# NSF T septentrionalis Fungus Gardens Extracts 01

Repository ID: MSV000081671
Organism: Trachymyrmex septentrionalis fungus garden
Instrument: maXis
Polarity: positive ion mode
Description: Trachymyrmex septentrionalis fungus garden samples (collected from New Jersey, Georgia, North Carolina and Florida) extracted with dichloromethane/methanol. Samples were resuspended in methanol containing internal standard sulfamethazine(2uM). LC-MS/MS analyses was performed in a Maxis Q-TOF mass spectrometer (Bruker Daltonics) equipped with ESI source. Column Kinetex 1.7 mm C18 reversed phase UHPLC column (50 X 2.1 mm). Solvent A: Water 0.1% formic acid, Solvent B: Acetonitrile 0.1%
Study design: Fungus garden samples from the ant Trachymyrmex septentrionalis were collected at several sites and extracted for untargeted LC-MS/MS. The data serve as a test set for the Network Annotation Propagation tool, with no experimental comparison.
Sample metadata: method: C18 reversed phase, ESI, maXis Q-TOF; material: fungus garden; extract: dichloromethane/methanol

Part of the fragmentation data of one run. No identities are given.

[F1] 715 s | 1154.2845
1154.277 52
1152.282 74
1151.292 52
447.118 17
446.122 15
432.087 44
431.087 43
430.087 17
429.087 43
415.041 14
375.094 29
374.097 56
373.096 42
372.103 37
371.100 85
361.022 19
360.026 17
359.066 44
359.026 39
358.069 27
357.069 81
356.074 87
355.071 100
301.064 35
300.066 17
299.062 36
285.012 15
241.090 15

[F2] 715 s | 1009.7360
1009.745 100
1006.693 13
1005.747 11
942.987 13
893.716 12
880.755 16
846.486 14
829.697 12
778.660 12
673.035 13
654.908 12
572.394 11
489.309 13
462.226 16
449.215 17
447.148 11
443.212 15
429.088 16
420.166 12
418.236 14
406.179 14
400.987 11
373.081 14
372.098 11
341.016 14
312.104 13
299.058 24
237.081 42

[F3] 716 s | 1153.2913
1153.293 17
1151.287 29
504.113 11
448.116 10
447.110 13
433.088 14
431.087 54
430.087 43
429.087 49
374.098 40
373.100 41
372.098 22
371.102 51
362.025 15
361.028 20
360.026 29
359.069 15
359.030 20
358.064 13
357.069 65
356.070 41
355.072 100
301.059 23
300.062 15
299.058 19
286.006 10
285.009 16
266.997 11

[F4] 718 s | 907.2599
489.053 8
432.095 8
431.094 15
430.089 31
429.090 74
420.009 7
415.037 18
400.984 7
373.078 8
361.019 8
360.027 15
359.028 71
358.065 9
357.069 16
356.069 28
355.069 100
342.015 11
341.018 21
300.078 7
299.064 43
295.111 12
285.008 7
281.052 30
240.099 8
239.096 54
225.044 13
222.088 13
221.082 12

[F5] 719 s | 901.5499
901.546 100
899.746 7
899.515 6
885.535 14
884.534 11
883.532 38
853.517 7
852.528 13
851.523 6
845.696 7
842.663 11
731.339 6
728.502 6
591.251 11
576.258 6
429.362 6
429.087 12
418.995 7
400.984 12
373.071 6
359.031 13
355.068 22
341.011 7
299.058 12
297.075 7
239.095 9
225.051 8
188.951 6

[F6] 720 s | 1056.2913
929.690 8
693.032 8
504.101 12
503.104 12
431.087 9
430.091 24
429.089 49
416.047 7
415.034 10
373.079 14
359.031 18
358.073 13
357.082 16
356.068 33
355.068 100
336.178 8
300.061 27
299.062 65
295.106 18
285.004 9
283.026 8
281.049 18
241.103 11
240.108 10
239.096 33
225.042 21
221.087 16
207.031 8

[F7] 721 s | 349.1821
349.181 100
347.168 11
333.163 7
303.073 7
292.171 7
289.125 7
247.991 6
188.150 6

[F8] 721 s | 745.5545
745.558 100
743.534 11
742.665 3
741.560 3
710.639 3
685.656 3
685.462 2
666.479 3
662.400 4
635.436 2
634.569 3
634.442 4
633.438 9
589.396 4
565.493 4
524.302 3
521.308 7
493.066 3
453.074 4
391.342 3
381.278 4
333.003 4
298.270 5
291.188 3
242.155 3
222.043 3
213.077 4
196.863 3

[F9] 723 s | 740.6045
738.621 5
738.454 6
737.646 9
737.523 6
721.219 5
683.415 7
655.497 9
648.576 6
644.489 6
607.052 6
577.512 5
457.374 5
453.187 7
434.924 6
404.999 5
400.828 4
383.257 5
377.942 7
353.195 5
320.114 7
305.153 5
257.066 21
241.077 5
240.059 18
239.056 100
221.048 26
195.067 13
194.108 11

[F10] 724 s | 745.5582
745.560 100
743.399 1
708.638 1
691.089 1
685.448 1
635.429 2
634.440 10
633.440 13
629.329 1
521.308 3
503.240 1
499.692 1
458.941 2
452.222 1
439.072 2
390.017 2
388.823 1
382.154 1
297.055 2
285.820 1
271.151 1
259.077 1
245.101 1
240.058 4
239.905 2
239.053 1
221.048 1
190.898 2

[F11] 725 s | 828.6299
828.626 100
826.441 42
825.973 19
767.502 7
747.573 6
701.544 6
663.445 6
612.479 6
582.475 6
575.437 14
531.294 10
491.445 6
482.334 6
481.332 9
480.324 9
451.003 7
392.298 6
391.281 43
391.042 7
368.206 7
358.176 8
350.199 9
349.233 8
309.133 7
255.157 7
250.253 7
249.084 6
222.157 6

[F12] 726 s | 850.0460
847.647 56
846.639 40
810.997 7
810.003 11
808.998 21
808.007 100
793.480 9
779.428 10
734.521 7
730.455 7
705.498 8
662.006 8
590.509 8
521.305 9
495.831 6
464.767 8
454.743 8
447.317 6
416.880 7
359.010 7
346.790 7
312.328 8
291.929 8
291.058 6
281.109 8
278.133 7
209.125 8
182.986 6

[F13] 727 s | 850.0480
847.742 7
847.632 22
846.640 16
809.012 12
808.099 8
807.999 100
752.530 7
676.966 9
641.267 6
621.434 7
618.045 8
617.433 6
573.487 10
564.380 8
522.650 10
477.041 11
453.896 10
421.163 6
415.821 9
400.395 7
382.781 10
375.863 7
289.925 8
283.265 6
278.218 8
238.854 8
233.915 6
206.897 7

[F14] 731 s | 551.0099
549.486 47
536.991 94
472.975 59
471.971 100
451.995 50
451.472 75
441.498 73
429.927 44
424.986 45
424.458 72
423.458 52
421.725 54
418.209 41
411.145 51
407.958 61
403.948 48
397.966 49
367.959 52
331.957 57
324.089 51
281.881 84
168.934 45
166.944 45

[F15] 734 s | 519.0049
511.114 37
507.175 41
494.801 28
489.896 30
487.763 41
453.959 30
451.488 54
444.255 30
442.975 27
442.504 78
441.493 35
433.980 30
433.943 52
424.968 33
424.475 100
420.755 35
417.282 31
415.897 36
398.322 45
382.253 35
377.976 38
345.742 43
307.081 30
298.970 32
240.961 31
235.020 31
188.918 29

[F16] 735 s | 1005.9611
1005.971 100
988.077 8
978.465 7
962.819 9
955.554 12
944.998 9
943.987 68
922.008 17
919.678 11
916.995 9
876.841 9
876.012 10
834.657 7
816.094 16
808.000 11
797.047 11
796.522 7
786.964 8
532.802 8
485.292 9
469.057 7
456.712 7
452.168 11
338.836 13
333.201 8
263.930 7
251.935 9
199.184 8

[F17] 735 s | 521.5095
513.171 24
499.491 30
498.483 23
489.493 35
480.472 48
468.263 34
453.463 24
452.485 26
451.489 26
442.483 51
433.483 84
424.477 100
423.487 23
404.490 55
395.479 47
388.429 30
386.477 62
356.894 37
339.980 25
336.846 29
335.853 26
312.973 28
302.905 23
297.827 32
283.971 31

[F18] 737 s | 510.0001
507.499 38
453.943 30
448.792 32
444.692 43
442.988 35
434.991 42
433.963 29
433.491 40
424.478 100
404.771 30
404.478 45
396.276 44
395.479 30
390.935 32
385.268 33
377.884 38
372.275 36
358.971 37
348.783 33
341.247 47
339.977 43
321.969 38
308.844 29
291.096 31
271.876 29
261.834 35
250.943 81
186.921 34

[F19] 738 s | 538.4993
516.513 41
507.497 73
499.496 48
499.074 46
498.510 67
488.718 45
480.496 51
467.290 55
454.932 55
453.952 77
451.986 41
451.487 100
445.070 47
442.488 80
442.021 58
433.476 66
427.257 43
421.125 43
395.479 60
394.964 39
386.471 72
383.740 48
338.836 53
238.885 46
234.881 46
232.928 42
214.926 46
204.883 80

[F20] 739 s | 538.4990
503.984 35
495.783 31
480.495 53
473.107 31
472.808 37
472.059 36
453.944 48
451.480 40
443.247 36
442.989 89
438.247 32
435.240 32
433.487 36
425.766 30
415.224 57
402.755 37
397.704 100
395.473 36
391.897 38
389.751 31
374.954 36
366.715 55
364.768 50
348.984 32
343.001 34
300.309 59
238.935 38
190.965 40

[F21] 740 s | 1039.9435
1039.940 100
1023.924 7
1022.947 8
1021.925 71
1020.973 7
1005.993 13
1005.955 11
996.930 10
995.959 16
979.000 7
978.947 14
977.952 29
975.941 13
922.031 17
897.926 9
856.395 7
831.552 12
731.633 8
559.892 8
549.180 7
501.142 7
448.743 7
365.954 12
307.825 7
246.907 8
243.921 6
231.898 7
202.894 7

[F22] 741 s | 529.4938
527.801 15
524.587 15
470.039 19
460.487 24
443.992 16
442.479 33
435.321 18
433.479 24
432.477 40
428.742 16
424.973 52
424.473 100
404.979 16
404.488 23
403.974 15
397.231 16
395.486 54
394.260 20
386.987 54
386.766 15
386.476 30
361.953 28
355.824 16
318.800 15
312.953 15
271.094 19
255.000 15
230.904 22

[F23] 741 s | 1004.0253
1001.915 13
997.948 5
995.896 7
946.024 4
944.993 36
943.997 100
923.023 8
922.018 12
916.896 5
908.024 10
904.513 6
887.417 7
886.210 9
884.428 6
869.452 5
868.547 5
847.971 5
813.505 5
637.780 5
636.133 9
531.840 4
452.824 8
404.161 5
367.898 6
334.796 5
318.865 5
248.900 8
216.916 5

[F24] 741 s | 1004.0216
1000.993 4
986.917 4
983.972 5
967.860 8
944.995 29
943.995 100
938.353 7
930.800 6
922.034 7
921.835 5
910.005 6
885.444 5
858.548 7
857.249 7
848.427 5
812.527 4
807.963 5
773.866 6
773.598 6
652.816 8
576.704 7
562.728 6
525.888 5
520.441 5
325.066 6
280.964 6
266.913 9
230.885 7

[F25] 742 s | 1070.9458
1069.012 23
1050.913 19
1049.929 19
1048.916 46
1047.922 56
1032.909 13
1030.922 27
1030.203 16
1029.977 21
1029.907 61
1027.932 37
1014.082 15
1013.912 31
1012.901 31
1011.908 100
994.929 12
939.654 16
922.027 26
868.271 21
865.670 12
801.548 13
664.969 13
576.775 15
569.651 21
558.658 14
556.190 18
550.703 21
492.773 18

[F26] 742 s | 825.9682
825.964 100
823.980 5
823.058 5
822.021 13
821.048 3
720.858 4
707.069 8
693.950 4
686.055 9
685.809 7
644.598 4
623.681 5
622.242 6
619.292 9
602.378 9
600.684 7
577.580 8
570.206 6
560.665 5
526.891 4
502.758 4
446.837 7
442.805 4
439.726 6
377.121 4
356.830 5
342.894 3
248.908 4

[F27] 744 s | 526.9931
508.158 33
501.271 27
487.159 27
480.205 34
465.172 32
451.495 38
444.960 32
442.488 38
440.809 52
434.270 32
431.941 35
425.907 33
424.481 68
416.800 51
411.217 30
404.481 28
403.842 44
395.486 100
395.292 27
385.905 25
381.270 28
375.196 42
368.964 33
364.872 30
358.840 33
320.887 27
320.829 55
311.787 43

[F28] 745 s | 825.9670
825.963 100
820.613 5
780.313 7
711.239 9
697.706 7
695.792 6
693.952 5
683.605 5
670.979 7
644.129 6
627.314 5
624.040 5
619.572 5
613.983 7
613.826 5
601.658 9
583.671 5
581.932 6
579.891 7
572.820 7
555.468 6
549.609 5
504.790 5
432.762 6
398.814 5
330.870 6
315.843 6
315.080 8

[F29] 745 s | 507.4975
498.487 75
489.482 55
480.482 53
455.905 55
453.945 69
451.986 67
442.487 96
439.866 84
439.723 77
425.220 70
424.482 100
421.469 85
413.774 65
411.126 57
404.983 66
377.962 74
368.966 69
357.945 98
348.800 63
336.824 86
330.980 59
322.848 52
321.958 50
315.813 59
311.214 82
299.945 59
288.002 61
278.908 54

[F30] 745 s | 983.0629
946.554 6
944.010 13
932.278 6
924.075 9
924.020 15
923.313 6
923.032 25
922.011 100
916.262 8
897.882 9
862.451 5
859.925 5
859.375 8
825.467 10
818.006 9
814.390 6
792.044 9
789.991 5
785.391 7
698.311 9
677.971 10
491.073 8
436.427 8
404.801 7
399.781 7
297.889 7
259.020 9
238.991 11
